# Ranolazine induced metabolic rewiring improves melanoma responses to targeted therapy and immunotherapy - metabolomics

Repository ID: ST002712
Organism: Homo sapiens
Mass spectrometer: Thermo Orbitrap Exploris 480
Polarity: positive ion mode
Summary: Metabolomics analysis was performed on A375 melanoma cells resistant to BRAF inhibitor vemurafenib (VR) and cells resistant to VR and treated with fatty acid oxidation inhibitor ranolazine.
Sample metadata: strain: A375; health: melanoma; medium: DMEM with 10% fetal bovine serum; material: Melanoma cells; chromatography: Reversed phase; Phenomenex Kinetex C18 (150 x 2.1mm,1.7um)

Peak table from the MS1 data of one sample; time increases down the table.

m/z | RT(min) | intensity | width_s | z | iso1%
956.794 | 0.63 | 1.4e5 | 1 | - | -
96.982 | 0.63 | 1.4e5 | 1 | - | -
173.078 | 0.63 | 1.3e5 | 2 | - | -
327.052 | 0.63 | 1.2e5 | 2 | - | -
209.115 | 0.63 | 1.0e5 | 2 | - | -
174.938 | 0.64 | 8.6e5 | 2 | - | -
227.409 | 0.64 | 5.9e5 | 3 | - | -
89.107 | 0.64 | 2.4e5 | 3 | - | -
222.147 | 0.64 | 2.2e5 | 3 | - | -
191.077 | 0.64 | 2.1e5 | 2 | - | -
278.245 | 0.64 | 1.9e5 | 3 | - | -
293.209 | 0.64 | 1.8e5 | 3 | - | -
122.058 | 0.64 | 1.6e5 | 3 | - | -
319.224 | 0.64 | 1.6e5 | 3 | - | -
152.068 | 0.64 | 1.6e5 | 2 | - | -
248.891 | 0.64 | 8.7e5 | 1 | - | -
278.923 | 0.64 | 8.4e5 | 1 | - | -
186.912 | 0.64 | 7.5e5 | 1 | - | -
227.408 | 0.64 | 5.7e5 | 3 | - | -
106.951 | 0.64 | 5.4e5 | 2 | - | -
896.797 | 0.64 | 3.6e5 | 1 | - | -
156.077 | 0.64 | 3.0e5 | 4 | - | -
135.003 | 0.64 | 2.6e5 | 2 | - | -
305.245 | 0.64 | 1.8e5 | 3 | - | -
320.256 | 0.64 | 1.8e5 | 3 | - | -
185.042 | 0.64 | 1.4e5 | 3 | - | -
200.041 | 0.65 | 3.2e5 | 1 | - | -
292.873 | 0.65 | 7.6e5 | 1 | - | -
150.932 | 0.65 | 6.5e5 | 1 | - | -
203.053 | 0.65 | 6.3e5 | 1 | - | -
246.868 | 0.65 | 5.6e5 | 1 | - | -
234.181 | 0.65 | 2.7e5 | 3 | - | -
210.089 | 0.65 | 2.3e5 | 3 | - | -
270.891 | 0.65 | 1.6e5 | 2 | - | -
438.728 | 0.66 | 8.9e5 | 1 | - | -
210.888 | 0.66 | 8.0e5 | 1 | - | -
304.826 | 0.66 | 7.4e5 | 1 | - | -
524.707 | 0.66 | 6.8e5 | 1 | - | -
340.782 | 0.66 | 6.0e5 | 1 | - | -
512.707 | 0.66 | 5.5e5 | 1 | - | -
386.761 | 0.66 | 5.4e5 | 1 | - | -
268.894 | 0.66 | 4.5e5 | 2 | - | -
526.705 | 0.66 | 4.3e5 | 1 | - | -
422.788 | 0.66 | 3.2e5 | 3 | - | -
522.711 | 0.66 | 3.0e5 | 1 | - | -
580.671 | 0.66 | 2.6e5 | 1 | - | -
166.934 | 0.66 | 1.9e5 | 3 | - | -
718.620 | 0.66 | 1.7e5 | 5 | - | -
500.681 | 0.66 | 8.9e5 | 1 | - | -
270.798 | 0.66 | 8.8e5 | 1 | - | -
630.596 | 0.66 | 8.5e5 | 1 | - | -
690.552 | 0.66 | 8.4e5 | 1 | - | -
332.751 | 0.66 | 6.4e5 | 1 | - | -
274.792 | 0.66 | 6.4e5 | 1 | - | -
576.632 | 0.66 | 6.4e5 | 1 | - | -
634.590 | 0.66 | 6.3e5 | 1 | - | -
356.777 | 0.66 | 6.1e5 | 2 | - | -
298.818 | 0.66 | 5.8e5 | 2 | - | -
474.691 | 0.66 | 5.8e5 | 1 | - | -
414.736 | 0.66 | 5.7e5 | 2 | - | -
328.756 | 0.66 | 5.5e5 | 1 | - | -
460.714 | 0.66 | 5.4e5 | 2 | - | -
518.673 | 0.66 | 5.2e5 | 2 | - | -
142.901 | 0.66 | 5.0e5 | 2 | - | -
212.839 | 0.66 | 4.7e5 | 1 | - | -
214.836 | 0.66 | 4.4e5 | 1 | - | -
530.653 | 0.66 | 4.3e5 | 2 | - | -
470.697 | 0.66 | 3.8e5 | 2 | - | -
588.612 | 0.66 | 3.3e5 | 2 | - | -
590.609 | 0.66 | 3.2e5 | 2 | - | -
748.510 | 0.66 | 3.2e5 | 1 | - | -
112.896 | 0.66 | 3.1e5 | 1 | - | -
402.756 | 0.66 | 3.0e5 | 2 | - | -
750.508 | 0.66 | 2.7e5 | 1 | - | -
416.733 | 0.66 | 2.5e5 | 2 | - | -
202.856 | 0.66 | 1.9e5 | 1 | - | -
596.664 | 0.66 | 1.8e5 | 5 | - | -
660.613 | 0.66 | 1.4e5 | 2 | - | -
632.593 | 0.66 | 9.0e5 | 1 | - | -
390.709 | 0.66 | 8.5e5 | 1 | - | -
342.800 | 0.66 | 8.4e5 | 2 | - | -
260.815 | 0.66 | 7.9e5 | 2 | - | -
446.671 | 0.66 | 7.4e5 | 1 | - | -
434.738 | 0.66 | 7.3e5 | 2 | - | -
472.694 | 0.66 | 7.0e5 | 2 | - | -
316.824 | 0.66 | 6.8e5 | 2 | - | -
376.780 | 0.66 | 6.6e5 | 2 | - | -
318.821 | 0.66 | 6.5e5 | 5 | - | -
448.668 | 0.66 | 6.5e5 | 1 | - | -
354.780 | 0.66 | 6.4e5 | 2 | - | -
688.554 | 0.66 | 6.3e5 | 1 | - | -
158.922 | 0.66 | 6.2e5 | 6 | - | -
386.715 | 0.66 | 6.0e5 | 1 | - | -
504.629 | 0.66 | 6.0e5 | 1 | - | -
506.626 | 0.66 | 5.3e5 | 1 | - | -
374.783 | 0.66 | 5.2e5 | 5 | - | -
412.738 | 0.66 | 4.9e5 | 2 | - | -
570.641 | 0.66 | 4.8e5 | 1 | - | -
692.549 | 0.66 | 4.5e5 | 2 | - | -
200.907 | 0.66 | 4.3e5 | 6 | - | -
378.777 | 0.66 | 4.1e5 | 2 | - | -
494.647 | 0.66 | 4.0e5 | 1 | - | -
274.839 | 0.66 | 3.8e5 | 5 | - | -
532.650 | 0.66 | 3.8e5 | 1 | - | -
240.860 | 0.66 | 3.4e5 | 6 | - | -
134.045 | 0.66 | 3.0e5 | 6 | - | -
656.620 | 0.66 | 2.7e5 | 2 | - | -
528.656 | 0.66 | 2.6e5 | 2 | - | -
276.836 | 0.66 | 2.5e5 | 2 | - | -
124.938 | 0.66 | 2.1e5 | 6 | - | -
392.754 | 0.66 | 2.1e5 | 1 | - | -
416.780 | 0.66 | 2.0e5 | 2 | - | -
182.902 | 0.66 | 1.8e5 | 2 | - | -
262.859 | 0.66 | 1.8e5 | 2 | - | -
390.757 | 0.66 | 1.2e5 | 2 | - | -
257.949 | 0.66 | 1.1e5 | 2 | - | -
840.449 | 0.66 | 9.8e4 | 2 | - | -
718.573 | 0.66 | 9.8e4 | 2 | - | -
752.552 | 0.66 | 9.0e4 | 1 | - | -
552.653 | 0.66 | 8.8e4 | 2 | - | -
214.006 | 0.67 | 7.6e5 | 1 | - | -
90.055 | 0.67 | 6.8e5 | 2 | - | -
150.112 | 0.67 | 5.7e5 | 1 | - | -
120.066 | 0.67 | 5.1e5 | 1 | - | -
271.965 | 0.67 | 4.9e5 | 1 | - | -
130.050 | 0.67 | 3.4e5 | 2 | - | -
164.029 | 0.67 | 2.8e5 | 1 | - | -
178.009 | 0.67 | 2.5e5 | 2 | - | -
147.076 | 0.67 | 2.2e5 | 1 | - | -
329.924 | 0.67 | 2.0e5 | 1 | - | -
249.983 | 0.67 | 1.9e5 | 1 | - | -
452.709 | 0.67 | 1.3e5 | 1 | - | -
202.904 | 0.67 | 1.3e5 | 5 | - | -
476.736 | 0.67 | 1.3e5 | 5 | - | -
137.071 | 0.67 | 7.9e5 | 1 | - | -
311.983 | 0.67 | 4.1e5 | 1 | - | -
333.965 | 0.67 | 3.7e5 | 1 | - | -
170.042 | 0.67 | 3.0e5 | 1 | - | -
102.055 | 0.67 | 2.6e5 | 29 | - | -
210.134 | 0.67 | 2.1e5 | 1 | - | -
74.096 | 0.67 | 2.0e5 | 2 | - | -
391.924 | 0.67 | 1.7e5 | 1 | - | -
203.150 | 0.67 | 1.7e5 | 1 | - | -
273.962 | 0.67 | 1.6e5 | 1 | - | -
387.882 | 0.67 | 1.3e5 | 1 | - | -
331.921 | 0.67 | 1.2e5 | 1 | - | -
906.444 | 0.67 | 7.9e4 | 1 | - | -
578.724 | 0.68 | 1.9e5 | 5 | - | -
212.043 | 0.68 | 1.6e5 | 1 | - | -
290.001 | 0.68 | 1.4e5 | 1 | - | -
100.989 | 0.68 | 1.0e5 | 1 | - | -
281.248 | 0.68 | 7.7e4 | 2 | - | -
144.952 | 0.68 | 6.4e4 | 1 | - | -
332.562 | 0.68 | 8.7e5 | 1 | - | -
297.082 | 0.68 | 8.0e5 | 2 | - | -
84.081 | 0.68 | 2.4e5 | 2 | - | -
87.081 | 0.68 | 2.0e5 | 2 | - | -
580.721 | 0.68 | 1.9e5 | 6 | - | -
298.082 | 0.68 | 1.5e5 | 2 | - | -
73.065 | 0.68 | 8.8e4 | 1 | - | -
299.079 | 0.68 | 8.8e4 | 2 | - | -
594.650 | 0.68 | 7.2e4 | 1 | - | -
556.742 | 0.68 | 7.1e4 | 2 | - | -
664.117 | 0.69 | 4.4e5 | 1 | - | -
299.062 | 0.69 | 1.9e5 | 3 | - | -
162.076 | 0.69 | 1.7e5 | 1 | - | -
187.108 | 0.69 | 2.1e5 | 1 | - | -
472.014 | 0.70 | 8.8e5 | 1 | - | -
72.081 | 0.70 | 8.4e5 | 1 | - | -
493.996 | 0.70 | 8.3e5 | 1 | - | -
102.128 | 0.70 | 7.9e5 | 1 | - | -
489.954 | 0.70 | 4.7e5 | 1 | - | -
173.092 | 0.70 | 2.6e5 | 1 | - | -
130.086 | 0.70 | 2.6e5 | 1 | - | -
156.077 | 0.70 | 2.5e5 | 2 | - | -
258.933 | 0.70 | 1.5e5 | 2 | - | -
360.047 | 0.70 | 3.6e5 | 1 | - | -
441.189 | 0.70 | 2.4e5 | 3 | - | -
158.964 | 0.70 | 2.3e5 | 1 | - | -
90.977 | 0.71 | 7.9e5 | 1 | - | -
264.853 | 0.71 | 3.9e5 | 1 | - | -
82.537 | 0.71 | 1.7e5 | 2 | - | -
208.131 | 0.71 | 1.6e5 | 2 | - | -
232.917 | 0.71 | 1.5e5 | 2 | - | -
252.946 | 0.71 | 9.9e4 | 5 | - | -
195.118 | 0.71 | 9.2e4 | 4 | - | -
366.197 | 0.71 | 8.7e4 | 1 | - | -
80.949 | 0.71 | 8.6e4 | 2 | - | -
324.808 | 0.71 | 6.4e5 | 2 | - | -
344.845 | 0.71 | 6.3e5 | 5 | - | -
458.765 | 0.71 | 5.4e5 | 5 | - | -
382.767 | 0.71 | 4.7e5 | 2 | - | -
578.676 | 0.71 | 3.0e5 | 5 | - | -
440.725 | 0.71 | 2.8e5 | 2 | - | -
540.702 | 0.71 | 2.7e5 | 3 | - | -
380.769 | 0.71 | 2.5e5 | 2 | - | -
658.617 | 0.71 | 2.2e5 | 2 | - | -
600.658 | 0.71 | 2.0e5 | 2 | - | -
424.785 | 0.71 | 1.6e5 | 3 | - | -
474.739 | 0.71 | 1.4e5 | 5 | - | -
692.596 | 0.71 | 1.3e5 | 5 | - | -
498.718 | 0.71 | 1.2e5 | 4 | - | -
560.637 | 0.71 | 1.1e5 | 1 | - | -
383.204 | 0.71 | 1.1e5 | 2 | - | -
590.656 | 0.71 | 8.6e4 | 2 | - | -
340.782 | 0.71 | 7.9e4 | 1 | - | -
460.762 | 0.71 | 6.5e5 | 3 | - | -
518.720 | 0.71 | 5.3e5 | 3 | - | -
284.841 | 0.71 | 5.0e5 | 5 | - | -
576.679 | 0.71 | 4.9e5 | 3 | - | -
606.570 | 0.71 | 4.7e5 | 2 | - | -
690.552 | 0.71 | 4.6e5 | 2 | - | -
436.783 | 0.71 | 4.5e5 | 5 | - | -
516.723 | 0.71 | 4.4e5 | 3 | - | -
448.668 | 0.71 | 4.0e5 | 2 | - | -
482.744 | 0.71 | 3.7e5 | 2 | - | -
384.764 | 0.71 | 3.7e5 | 2 | - | -
688.555 | 0.71 | 3.3e5 | 2 | - | -
496.738 | 0.71 | 3.2e5 | 3 | - | -
520.717 | 0.71 | 2.9e5 | 2 | - | -
494.647 | 0.71 | 2.5e5 | 2 | - | -
538.705 | 0.71 | 2.4e5 | 2 | - | -
320.818 | 0.71 | 2.2e5 | 5 | - | -
300.863 | 0.71 | 2.1e5 | 5 | - | -
722.486 | 0.71 | 2.1e5 | 1 | - | -
634.638 | 0.71 | 2.0e5 | 3 | - | -
544.617 | 0.71 | 1.8e5 | 2 | - | -
714.579 | 0.71 | 1.8e5 | 5 | - | -
724.484 | 0.71 | 1.8e5 | 1 | - | -
542.699 | 0.71 | 1.7e5 | 4 | - | -
662.531 | 0.71 | 1.7e5 | 1 | - | -
566.582 | 0.71 | 1.7e5 | 1 | - | -
562.588 | 0.71 | 1.6e5 | 1 | - | -
904.446 | 0.71 | 1.4e5 | 2 | - | -
498.735 | 0.71 | 1.4e5 | 5 | - | -
636.587 | 0.71 | 1.4e5 | 1 | - | -
784.487 | 0.71 | 1.4e5 | 1 | - | -
866.426 | 0.71 | 1.3e5 | 1 | - | -
360.819 | 0.71 | 1.3e5 | 5 | - | -
550.656 | 0.71 | 1.3e5 | 1 | - | -
624.541 | 0.71 | 1.3e5 | 1 | - | -
404.800 | 0.71 | 1.2e5 | 4 | - | -
636.682 | 0.71 | 1.2e5 | 4 | - | -
650.565 | 0.71 | 1.1e5 | 2 | - | -
602.576 | 0.71 | 1.1e5 | 1 | - | -
556.643 | 0.71 | 1.1e5 | 1 | - | -
746.513 | 0.71 | 1.1e5 | 1 | - | -
80.949 | 0.71 | 1.1e5 | 2 | - | -
390.757 | 0.71 | 1.1e5 | 2 | - | -
660.614 | 0.71 | 1.0e5 | 2 | - | -
632.640 | 0.71 | 1.0e5 | 2 | - | -
718.573 | 0.71 | 1.0e5 | 1 | - | -
496.721 | 0.71 | 1.0e5 | 2 | - | -
476.688 | 0.71 | 1.0e5 | 1 | - | -
846.487 | 0.71 | 9.7e4 | 1 | - | -
752.552 | 0.71 | 9.6e4 | 2 | - | -
750.555 | 0.71 | 9.1e4 | 2 | - | -
906.443 | 0.71 | 9.1e4 | 2 | - | -
186.912 | 0.71 | 8.6e4 | 1 | - | -
386.761 | 0.71 | 8.6e4 | 2 | - | -
640.677 | 0.71 | 7.1e4 | 2 | - | -
402.803 | 0.72 | 5.7e5 | 5 | - | -
480.747 | 0.72 | 3.7e5 | 5 | - | -
494.742 | 0.72 | 2.5e5 | 5 | - | -
462.759 | 0.72 | 2.0e5 | 5 | - | -
694.593 | 0.72 | 1.6e5 | 4 | - | -
694.546 | 0.72 | 1.5e5 | 1 | - | -
778.449 | 0.72 | 1.1e5 | 1 | - | -
686.558 | 0.72 | 1.0e5 | 1 | - | -
638.631 | 0.72 | 1.0e5 | 1 | - | -
164.029 | 0.72 | 9.2e4 | 2 | - | -
273.962 | 0.72 | 9.2e4 | 2 | - | -
438.780 | 0.72 | 4.1e5 | 5 | - | -
638.679 | 0.72 | 1.5e5 | 3 | - | -
544.744 | 0.72 | 1.3e5 | 2 | - | -
602.703 | 0.72 | 1.1e5 | 4 | - | -
454.754 | 0.72 | 6.8e4 | 1 | - | -
322.863 | 0.73 | 5.4e5 | 5 | - | -
148.043 | 0.73 | 5.2e5 | 1 | - | -
261.131 | 0.73 | 3.8e5 | 3 | - | -
358.821 | 0.73 | 3.1e5 | 5 | - | -
378.824 | 0.73 | 2.9e5 | 5 | - | -
380.821 | 0.73 | 1.9e5 | 5 | - | -
464.803 | 0.73 | 1.3e5 | 4 | - | -
500.780 | 0.73 | 1.3e5 | 5 | - | -
231.084 | 0.73 | 1.1e5 | 4 | - | -
556.742 | 0.73 | 1.0e5 | 2 | - | -
178.993 | 0.73 | 8.4e4 | 2 | - | -
582.718 | 0.73 | 5.9e4 | 1 | - | -
166.086 | 0.73 | 5.0e5 | 3 | - | -
462.806 | 0.73 | 3.5e5 | 3 | - | -
336.840 | 0.73 | 2.3e5 | 5 | - | -
498.783 | 0.73 | 2.3e5 | 3 | - | -
520.765 | 0.73 | 2.3e5 | 3 | - | -
144.138 | 0.73 | 2.2e5 | 84 | - | -
440.777 | 0.73 | 1.4e5 | 5 | - | -
582.765 | 0.73 | 1.4e5 | 2 | - | -
662.706 | 0.73 | 1.1e5 | 4 | - | -
484.788 | 0.73 | 1.1e5 | 4 | - | -
664.703 | 0.73 | 8.6e4 | 1 | - | -
452.757 | 0.73 | 7.8e4 | 2 | - | -
338.837 | 0.73 | 7.2e4 | 2 | - | -
404.848 | 0.74 | 7.7e5 | 3 | - | -
132.066 | 0.74 | 2.1e5 | 78 | - | -
522.762 | 0.74 | 1.6e5 | 5 | - | -
440.824 | 0.74 | 1.6e5 | 5 | - | -
230.964 | 0.74 | 1.4e5 | 6 | - | -
420.822 | 0.74 | 1.2e5 | 3 | - | -
640.724 | 0.74 | 1.2e5 | 2 | - | -
558.739 | 0.74 | 1.0e5 | 2 | - | -
88.039 | 0.74 | 9.1e4 | 67 | - | -
478.780 | 0.74 | 8.9e4 | 1 | - | -
249.983 | 0.74 | 7.9e4 | 2 | - | -
244.896 | 0.74 | 1.8e5 | 5 | - | -
524.807 | 0.74 | 1.4e5 | 2 | - | -
560.783 | 0.74 | 1.4e5 | 1 | - | -
264.911 | 0.74 | 9.1e4 | 3 | - | -
297.968 | 0.74 | 8.7e4 | 2 | - | -
192.115 | 0.74 | 7.1e4 | 9 | - | -
158.081 | 0.74 | 5.5e4 | 70 | - | -
502.825 | 0.75 | 4.9e5 | 2 | - | -
278.881 | 0.75 | 4.8e5 | 6 | - | -
480.843 | 0.75 | 3.5e5 | 3 | - | -
84.044 | 0.75 | 2.6e5 | 68 | - | -
600.802 | 0.75 | 2.2e5 | 3 | - | -
622.784 | 0.75 | 2.0e5 | 2 | - | -
398.840 | 0.75 | 1.9e5 | 2 | - | -
175.090 | 0.75 | 1.7e5 | 83 | - | -
290.001 | 0.75 | 1.1e5 | 2 | - | -
742.743 | 0.75 | 9.1e4 | 1 | - | -
353.058 | 0.75 | 6.6e4 | 1 | - | -
720.761 | 0.75 | 6.6e4 | 2 | - | -
569.991 | 0.75 | 6.3e4 | 2 | - | -
664.117 | 0.75 | 5.5e4 | 1 | - | -
143.082 | 0.75 | 4.9e5 | 81 | - | -
450.032 | 0.75 | 4.0e5 | 2 | - | -
360.884 | 0.75 | 3.8e5 | 2 | - | -
458.861 | 0.75 | 2.5e5 | 2 | - | -
578.820 | 0.75 | 9.7e4 | 2 | - | -
332.562 | 0.75 | 9.4e4 | 2 | - | -
346.047 | 0.75 | 8.0e4 | 2 | - | -
284.266 | 0.75 | 7.2e4 | 66 | - | -
210.134 | 0.75 | 6.5e4 | 3 | - | -
496.817 | 0.75 | 4.7e4 | 2 | - | -
154.086 | 0.75 | 4.5e4 | 4 | - | -
115.050 | 0.75 | 4.4e4 | 4 | - | -
267.059 | 0.75 | 3.9e4 | 2 | - | -
187.000 | 0.75 | 3.8e5 | 3 | - | -
208.982 | 0.75 | 2.1e5 | 10 | - | -
322.993 | 0.75 | 2.1e5 | 9 | - | -
212.043 | 0.75 | 1.1e5 | 3 | - | -
152.057 | 0.75 | 5.8e4 | 2 | - | -
171.101 | 0.75 | 5.7e4 | 3 | - | -
126.055 | 0.75 | 5.0e4 | 68 | - | -
256.899 | 0.75 | 5.0e4 | 2 | - | -
253.008 | 0.75 | 4.9e4 | 2 | - | -
152.071 | 0.75 | 4.2e4 | 2 | - | -
162.076 | 0.75 | 4.2e4 | 2 | - | -
338.902 | 0.76 | 2.4e5 | 2 | - | -
146.980 | 0.76 | 2.1e5 | 2 | - | -
180.096 | 0.76 | 2.0e5 | 81 | - | -
242.248 | 0.76 | 1.2e5 | 80 | - | -
436.879 | 0.76 | 9.1e4 | 1 | - | -
593.158 | 0.76 | 8.6e4 | 15 | - | -
556.838 | 0.76 | 8.2e4 | 1 | - | -
370.839 | 0.76 | 6.8e4 | 2 | - | -
275.053 | 0.76 | 5.9e4 | 2 | - | -
348.857 | 0.76 | 5.1e4 | 1 | - | -
328.941 | 0.76 | 4.3e4 | 2 | - | -
144.982 | 0.76 | 4.0e5 | 2 | - | -
140.011 | 0.76 | 3.6e5 | 3 | - | -
157.026 | 0.76 | 1.7e5 | 2 | - | -
291.907 | 0.76 | 1.5e5 | 2 | - | -
145.026 | 0.76 | 1.3e5 | 2 | - | -
195.123 | 0.76 | 1.2e5 | 6 | - | -
271.092 | 0.76 | 1.2e5 | 1 | - | -
275.935 | 0.76 | 8.8e4 | 2 | - | -
116.995 | 0.76 | 8.8e4 | 2 | - | -
309.089 | 0.76 | 7.9e4 | 1 | - | -
360.047 | 0.76 | 6.7e4 | 2 | - | -
179.048 | 0.76 | 6.1e4 | 1 | - | -
676.797 | 0.76 | 5.8e4 | 2 | - | -
189.123 | 0.76 | 5.2e4 | 4 | - | -
168.990 | 0.76 | 5.2e4 | 3 | - | -
392.821 | 0.76 | 5.0e4 | 3 | - | -
259.021 | 0.76 | 4.3e4 | 1 | - | -
131.010 | 0.76 | 4.1e4 | 2 | - | -
97.065 | 0.76 | 4.1e4 | 59 | - | -
417.212 | 0.76 | 4.0e4 | 1 | - | -
166.053 | 0.77 | 5.0e5 | 2 | - | -
448.291 | 0.77 | 3.1e5 | 2 | 1 | 23
338.065 | 0.77 | 2.1e5 | 2 | - | -
165.055 | 0.77 | 2.1e5 | 2 | - | -
270.279 | 0.77 | 1.9e5 | 81 | - | -
137.046 | 0.77 | 1.8e5 | 2 | - | -
245.077 | 0.77 | 9.8e4 | 2 | - | -
219.134 | 0.77 | 8.1e4 | 2 | - | -
113.035 | 0.77 | 6.6e4 | 3 | - | -
113.000 | 0.77 | 6.0e4 | 2 | - | -
284.099 | 0.77 | 5.6e4 | 1 | - | -
